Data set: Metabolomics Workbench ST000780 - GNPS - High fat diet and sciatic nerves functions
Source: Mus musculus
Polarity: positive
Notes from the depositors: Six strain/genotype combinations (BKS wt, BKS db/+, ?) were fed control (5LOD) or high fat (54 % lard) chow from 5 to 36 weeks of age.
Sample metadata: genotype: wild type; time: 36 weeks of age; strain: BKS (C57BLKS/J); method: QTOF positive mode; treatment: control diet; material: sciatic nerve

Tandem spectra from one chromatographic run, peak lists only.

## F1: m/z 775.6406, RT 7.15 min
184.074:799 185.076:120 313.274:363 314.278:254 339.289:358 340.293:343 577.518:222 578.521:999 595.531:45 595.583:79 596.531:312 613.594:120 757.623:66 758.587:37

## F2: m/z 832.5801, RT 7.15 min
184.073:93 633.580:25 647.596:198 649.511:94 773.505:99 774.597:678 832.583:999

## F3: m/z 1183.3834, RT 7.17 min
289.149:172 614.333:137 761.576:140 937.099:191 993.644:167 1087.336:227 1087.684:232 1120.357:410 1120.698:713 1123.733:232 1173.262:178 1173.767:188 1178.031:180 1183.379:999

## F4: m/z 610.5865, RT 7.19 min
59.064:405 264.269:98 311.259:78 312.262:136 313.266:78 337.275:59 338.280:140 339.281:96 534.523:79 574.556:52 575.494:403 592.567:185 593.506:115 610.585:999

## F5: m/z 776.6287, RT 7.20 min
184.074:359 185.077:104 307.300:44 314.278:46 340.293:44 385.274:999 392.293:483 508.280:70 578.522:53 579.523:163 597.534:48 635.537:299 718.572:50 758.627:82

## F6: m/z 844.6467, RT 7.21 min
184.074:124 659.595:749 786.598:999

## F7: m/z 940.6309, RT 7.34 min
184.073:106 746.604:999 940.629:229

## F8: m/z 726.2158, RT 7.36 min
85.079:51 119.086:45 121.099:76 164.006:53 337.269:337 339.289:999 388.260:245 390.268:82 462.303:119 585.508:150 585.531:251 599.495:34

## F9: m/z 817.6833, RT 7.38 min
184.074:279 262.253:29 263.257:29 601.570:44 602.577:148 619.589:61 620.585:150 730.564:119 741.622:28 759.635:999 781.633:28 782.639:692 800.649:406 817.685:447

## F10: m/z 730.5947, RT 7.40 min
293.302:38 339.290:700 340.293:999 341.296:645 390.277:346 391.280:540 392.283:348 462.295:37 463.300:78 464.305:77 587.539:62 588.541:105 589.546:774 712.551:87

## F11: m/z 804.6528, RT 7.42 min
184.074:161 415.320:35 663.570:24 746.603:999

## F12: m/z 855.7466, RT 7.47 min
184.076:103 264.268:119 436.309:63 558.557:103 576.571:443 594.580:101 661.610:453 738.619:999 756.547:31 756.629:555 788.603:117 795.583:62 797.617:414 855.736:713

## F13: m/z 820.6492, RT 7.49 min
184.074:205 635.583:74 679.562:61 762.597:999 788.610:28

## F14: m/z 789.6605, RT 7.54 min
86.099:33 125.001:85 184.074:999 184.964:39 185.077:393 524.372:27 525.373:35 606.553:24 787.087:163

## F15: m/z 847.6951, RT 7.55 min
184.074:119 661.613:75 662.616:702 788.615:81 789.617:999

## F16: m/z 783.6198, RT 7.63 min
262.253:154 263.256:105 585.578:118 587.595:20 600.569:23 602.585:66 603.587:383 621.595:53 724.557:52 765.639:999

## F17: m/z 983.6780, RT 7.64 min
184.074:90 788.612:154 789.616:999

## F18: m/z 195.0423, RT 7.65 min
88.938:126 114.953:76 116.969:999 134.980:56 152.991:26 195.038:407

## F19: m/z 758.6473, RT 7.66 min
184.073:81 266.283:23 284.294:62 302.305:22 312.326:30 560.575:31 578.584:638 596.595:999 740.633:27 758.640:583

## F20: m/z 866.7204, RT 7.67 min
59.063:19 184.074:46 185.078:10 262.051:53 262.256:11 264.270:11 610.590:13 628.599:64 681.579:25 790.652:143 808.577:15 808.646:13 808.670:27 866.713:999

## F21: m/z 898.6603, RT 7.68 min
184.074:26 712.638:25 713.639:999 840.640:269

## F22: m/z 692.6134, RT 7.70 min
59.062:102 60.066:17 83.087:37 100.114:476 184.075:39 320.215:17 575.717:29 577.518:817 632.449:65 674.658:25 675.487:50 692.613:999

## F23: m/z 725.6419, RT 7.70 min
59.064:119 269.232:9 552.328:20 576.523:27 665.439:7 665.464:22 682.454:7 682.480:22 708.457:22 708.587:30 725.631:999

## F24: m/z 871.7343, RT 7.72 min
184.074:164 686.616:140 813.680:999

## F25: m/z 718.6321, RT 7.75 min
83.088:23 100.113:299 184.073:193 339.290:41 340.295:46 378.271:18 379.273:21 551.316:19 577.518:134 577.545:95 603.509:17 603.544:60 658.477:31 718.625:999

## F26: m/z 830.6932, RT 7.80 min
184.072:150 264.268:150 339.287:143 340.293:165 628.597:234 630.607:116 632.617:149 646.611:154 650.622:220 687.625:157 731.575:618 770.522:240 772.618:350 812.671:999

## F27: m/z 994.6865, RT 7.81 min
116.967:23 184.072:14 195.035:374 264.266:8 602.582:40 604.599:10 620.594:51 638.607:15 782.644:169 799.655:11 800.659:119 994.681:999

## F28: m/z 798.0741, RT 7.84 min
262.254:216 263.256:134 281.266:20 587.598:22 599.597:121 601.615:25 616.597:51 617.604:419 618.615:37 635.616:54 636.627:32 779.656:999 780.663:89

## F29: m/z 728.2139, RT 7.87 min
265.259:31 292.298:26 305.285:32 339.290:999 390.277:583 462.295:75 587.537:291 710.536:26 726.188:24

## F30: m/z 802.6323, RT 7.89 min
184.074:182 264.269:40 265.273:39 592.593:20 603.590:33 604.594:135 605.605:38 621.599:37 622.610:478 640.622:555 767.656:107 784.655:437 785.667:71 802.641:999

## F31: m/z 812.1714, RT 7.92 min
264.270:327 265.274:223 282.281:39 601.609:33 612.604:40 613.610:200 614.613:35 615.623:39 630.616:111 631.620:590 632.624:90 649.630:71 793.670:999 794.674:253

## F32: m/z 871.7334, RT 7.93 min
184.075:203 604.602:37 766.654:96 784.665:62 795.674:54 813.681:999 871.736:435

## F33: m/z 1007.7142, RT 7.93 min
184.076:135 813.681:999 1007.709:195

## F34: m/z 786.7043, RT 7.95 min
264.269:152 265.272:152 266.276:55 586.587:22 587.592:43 588.597:119 590.608:25 604.601:62 605.604:134 606.607:392 624.617:54 767.654:24 768.657:999

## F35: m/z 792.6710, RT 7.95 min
252.269:17 264.269:192 282.279:21 444.332:6 600.602:19 612.605:125 614.621:34 630.614:65 790.125:13 792.665:999

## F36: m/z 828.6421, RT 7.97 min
184.073:58 264.268:105 265.272:59 613.608:105 629.602:24 630.612:158 631.619:344 648.625:569 649.629:56 666.637:763 792.668:24 793.670:999 810.670:304 811.682:640

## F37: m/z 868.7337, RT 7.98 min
59.064:49 264.269:42 612.605:40 630.614:154 648.624:29 792.666:346 810.677:100 865.949:14 868.727:999

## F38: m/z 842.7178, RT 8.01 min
59.064:22 184.074:45 264.270:30 265.273:10 586.589:21 604.599:83 643.616:12 644.619:39 661.631:11 662.634:45 766.647:199 784.661:54 824.684:174 842.711:999

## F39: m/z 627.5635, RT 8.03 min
59.063:458 327.254:134 353.268:546 354.272:693 355.282:544 356.288:598 381.301:314 382.307:442 383.313:161 384.319:293 410.342:98 521.449:82 522.459:999 550.491:495

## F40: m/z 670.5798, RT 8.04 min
173.130:56 211.153:67 269.232:60 293.227:220 311.233:472 313.251:55 329.244:76 341.303:93 342.322:57 385.268:351 386.277:69 387.280:114 635.537:545 653.545:999

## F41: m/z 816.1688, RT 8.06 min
125.000:41 184.074:999 185.077:88 264.269:89 265.272:62 605.602:40 616.601:33 617.604:206 618.608:32 634.610:41 635.615:217 636.617:34 797.667:525 798.668:131

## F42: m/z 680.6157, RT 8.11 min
59.063:999 60.067:49 381.295:128 382.301:147 383.306:73 408.320:74 409.319:88 495.260:147 551.329:224 575.494:219 603.524:92 607.393:168 662.610:39 663.451:566

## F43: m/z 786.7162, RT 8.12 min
266.285:36 284.295:84 302.306:37 340.357:52 588.604:51 606.613:572 624.623:999 768.664:44

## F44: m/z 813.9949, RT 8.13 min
86.098:23 125.001:55 184.073:999 284.295:32 615.622:29 632.630:104 633.633:525 650.641:141 651.644:775 795.673:163 811.070:66

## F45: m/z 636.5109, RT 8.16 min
252.268:40 264.270:494 282.281:78 588.610:27 600.604:101 601.515:26 618.616:999

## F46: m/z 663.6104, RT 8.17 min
133.102:21 189.164:25 203.179:98 204.183:57 269.227:125 270.229:112 287.237:201 288.241:189 341.305:994 342.309:999 361.274:193 362.277:243 628.535:456 646.545:522

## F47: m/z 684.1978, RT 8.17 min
147.066:22 207.033:25 221.083:51 266.996:28 281.049:32 341.015:156 355.068:101 381.300:18 400.990:16 407.309:21 429.086:260 474.994:15 489.057:15 684.197:999

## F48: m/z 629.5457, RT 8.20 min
121.103:21 189.165:31 262.252:72 263.263:27 264.269:31 265.271:30 269.226:40 283.295:18 287.235:103 361.273:70 594.543:34 611.538:119 627.539:45 629.541:999

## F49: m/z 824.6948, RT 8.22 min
264.269:177 278.284:35 626.621:149 628.634:25 644.630:451 662.637:64 683.595:30 765.591:26 806.682:999 824.686:505

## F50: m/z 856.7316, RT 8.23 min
59.063:35 195.036:34 264.268:36 618.613:85 657.633:21 658.634:71 659.595:45 675.645:22 676.647:95 677.606:21 780.665:218 798.675:63 838.701:309 856.727:999

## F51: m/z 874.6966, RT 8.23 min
184.073:90 689.639:999 816.643:854

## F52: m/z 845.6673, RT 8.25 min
252.269:22 264.268:93 384.383:26 618.615:85 630.614:294 632.631:64 648.624:459 666.637:77 810.674:999 828.684:253 845.671:68

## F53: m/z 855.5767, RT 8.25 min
195.035:54 264.268:61 265.272:37 292.299:22 645.635:50 656.632:51 657.632:308 659.651:32 674.642:53 675.645:362 693.657:33 837.696:999 850.671:37

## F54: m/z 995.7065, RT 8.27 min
184.073:143 801.680:999 995.706:224

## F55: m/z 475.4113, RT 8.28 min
71.089:62 107.051:759 149.061:999 163.112:442 167.072:459 205.119:132 363.177:35 419.352:754 475.417:619

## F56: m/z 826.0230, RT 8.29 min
262.253:122 263.257:68 264.268:39 626.620:24 627.623:118 644.636:53 645.635:366 663.648:41 685.608:20 807.687:999

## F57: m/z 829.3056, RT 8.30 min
252.268:64 264.268:265 265.272:105 618.615:97 619.619:125 630.615:463 631.618:479 632.632:67 633.634:92 648.626:489 649.628:659 667.639:69 810.676:562 811.678:999

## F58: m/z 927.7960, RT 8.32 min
184.073:37 264.268:59 508.367:38 509.370:48 618.615:38 630.615:252 632.632:29 648.625:366 666.636:37 810.677:999 828.688:234 867.637:48 869.676:426 927.790:661

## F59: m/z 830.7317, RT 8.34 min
264.269:110 265.272:98 620.622:64 630.615:63 631.618:118 632.622:358 633.634:90 648.624:62 649.629:132 650.633:482 668.649:172 795.686:210 812.681:999 813.695:137

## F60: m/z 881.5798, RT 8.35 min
116.969:44 184.074:20 195.036:999 264.270:27 265.272:35 632.629:42 650.639:43 683.646:85 701.661:60 822.541:23 851.643:21 863.714:271 881.582:521

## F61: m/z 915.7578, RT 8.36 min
264.268:108 630.617:242 632.633:184 633.637:66 648.625:299 794.683:368 795.688:207 810.676:863 812.695:223 813.690:104 816.642:511 828.689:274 857.668:93 915.754:999

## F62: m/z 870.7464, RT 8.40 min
59.064:81 184.073:29 264.268:74 614.619:72 632.630:289 650.641:51 794.681:646 812.692:195 867.948:27 870.739:999

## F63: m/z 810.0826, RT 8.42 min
184.075:485 264.272:354 419.370:372 421.353:269 421.378:503 519.438:368 520.439:529 549.466:284 626.576:303 630.606:999 648.613:308 648.637:386 792.661:641 792.687:483

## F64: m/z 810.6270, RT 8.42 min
184.074:98 264.268:481 282.279:53 390.276:193 392.289:65 419.350:155 421.365:445 612.603:76 618.614:110 630.611:999 632.628:128 648.625:269 669.611:253 792.665:776

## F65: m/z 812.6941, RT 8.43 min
252.269:62 264.268:205 282.279:79 368.388:49 602.619:103 614.616:379 616.633:115 632.626:753 650.637:152 794.676:999 796.527:80 796.747:55 796.957:53 812.687:158

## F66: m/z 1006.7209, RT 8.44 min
116.969:18 195.036:308 264.268:38 614.619:35 632.628:164 650.638:24 794.681:475 812.693:194 1006.718:999

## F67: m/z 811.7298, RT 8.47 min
184.073:860 264.267:382 265.271:140 419.349:213 420.353:328 422.367:173 614.618:177 630.616:159 631.618:609 632.627:263 649.628:194 670.617:337 793.666:999 794.683:556

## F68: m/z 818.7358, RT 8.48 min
125.000:26 184.073:999 185.076:384 186.077:269 187.080:30 633.576:44 760.580:61 800.691:61 816.074:38

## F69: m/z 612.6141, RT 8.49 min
71.085:36 239.234:88 247.261:45 264.271:999 313.275:483 339.289:431 341.310:53 577.482:258 577.510:880 579.521:275 579.537:52 594.598:157 595.512:384 595.576:174

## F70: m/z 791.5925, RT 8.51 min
116.968:47 184.073:102 185.075:25 195.036:999 606.551:189

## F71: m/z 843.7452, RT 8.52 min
184.073:228 185.076:41 264.268:91 265.271:57 633.635:53 644.632:58 645.634:334 647.648:44 662.641:68 663.645:392 681.656:40 825.695:999

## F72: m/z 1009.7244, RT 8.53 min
184.073:130 815.693:999 1009.724:212

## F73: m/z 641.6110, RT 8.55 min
339.289:202 340.292:225 341.304:202 342.308:233 605.546:22 606.549:999 624.559:63

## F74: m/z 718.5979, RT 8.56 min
184.075:54 282.277:109 339.288:112 407.311:54 419.312:56 421.327:258 423.340:67 575.507:64 577.515:107 599.499:227 603.529:74 683.605:87 701.568:112 718.589:999

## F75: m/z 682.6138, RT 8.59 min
381.301:47 382.303:107 383.312:248 384.319:342 385.321:281 407.315:210 408.319:536 409.323:502 410.335:142 411.336:120 575.503:64 576.503:259 577.509:999 665.557:37

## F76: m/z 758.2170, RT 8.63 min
147.067:18 184.073:28 207.030:12 221.087:38 266.997:15 281.053:162 326.965:19 339.288:22 341.018:72 355.068:60 415.035:57 429.090:85 503.105:124 758.216:999

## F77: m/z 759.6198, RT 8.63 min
184.074:235 281.052:20 282.054:22 339.287:32 340.291:27 341.020:11 342.018:11 368.321:15 415.043:17 420.320:14 421.325:15 504.097:27 757.167:15 759.624:999

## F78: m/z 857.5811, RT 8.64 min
184.074:159 185.077:21 195.037:34 292.301:72 293.304:43 647.650:50 658.646:53 659.650:314 661.663:35 676.654:74 677.660:372 695.672:60 839.712:999

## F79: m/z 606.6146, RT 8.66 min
266.283:276 268.268:8 284.297:46 340.355:110 412.423:16 588.603:342 606.615:999

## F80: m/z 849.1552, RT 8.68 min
184.073:119 185.076:48 186.076:45 264.269:67 504.341:54 562.426:29 628.643:42 646.649:43 661.620:42 662.629:24 663.616:43 808.707:49 831.674:30 849.158:999

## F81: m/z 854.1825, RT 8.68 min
184.073:250 185.078:32 712.626:109 713.641:71 778.606:69 815.702:156 833.612:35 837.675:262 841.699:53 844.670:616 845.631:35 845.673:999 846.682:414 854.177:94

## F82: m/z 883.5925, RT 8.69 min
116.967:72 184.074:238 195.036:941 320.334:64 661.598:114 683.596:194 685.665:392 702.671:82 703.674:278 807.579:145 824.560:253 865.732:999 866.667:269 870.703:102

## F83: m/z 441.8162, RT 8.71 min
86.099:25 125.001:42 163.016:62 166.067:21 293.180:169 311.191:25 321.210:999 339.223:91 367.342:23 379.289:152 407.318:48 441.816:356

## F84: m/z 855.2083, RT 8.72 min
184.074:441 713.638:176 714.641:118 807.588:154 815.694:102 816.697:133 817.704:260 837.682:152 838.676:206 839.688:476 844.673:999 845.678:262 846.680:286 847.673:185

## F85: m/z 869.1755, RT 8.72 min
184.074:520 683.594:82 685.593:138 709.600:88 807.588:114 808.596:115 809.588:205 833.587:76 834.604:87 844.669:703 845.676:581 866.651:999 867.658:698 869.175:415

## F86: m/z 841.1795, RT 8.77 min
184.073:254 264.268:87 292.300:296 642.651:131 654.609:63 660.661:438 661.663:112 778.607:129 807.583:62 815.692:415 822.712:999 823.716:285 837.676:642 841.171:152

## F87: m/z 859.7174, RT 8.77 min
184.074:222 426.399:93 660.653:103 661.658:248 662.613:446 678.668:189 679.672:695 680.627:126 696.680:114 697.684:822 801.677:127 824.716:297 841.716:999 842.716:188

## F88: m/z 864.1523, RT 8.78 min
476.315:15 504.340:60 505.347:19 562.425:48 563.421:13 574.492:26 661.605:39 662.619:19 689.634:17 693.988:16 828.708:40 844.669:22 845.681:21 864.151:999

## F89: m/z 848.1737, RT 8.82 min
125.001:31 184.074:999 185.076:336 186.079:227 661.607:42 661.628:33 662.612:259 663.615:151 789.620:64 792.620:51 829.708:150 844.675:300 845.662:31 848.172:616

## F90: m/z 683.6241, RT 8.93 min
59.063:86 239.237:21 265.252:30 266.255:24 383.315:383 384.319:472 409.330:538 410.334:757 411.346:26 412.348:39 550.489:62 577.517:148 578.519:999 666.571:25

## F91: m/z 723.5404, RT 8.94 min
59.063:125 323.225:293 341.236:28 379.252:34 397.263:21 603.489:11 607.492:10 663.520:410 681.533:15 723.541:999
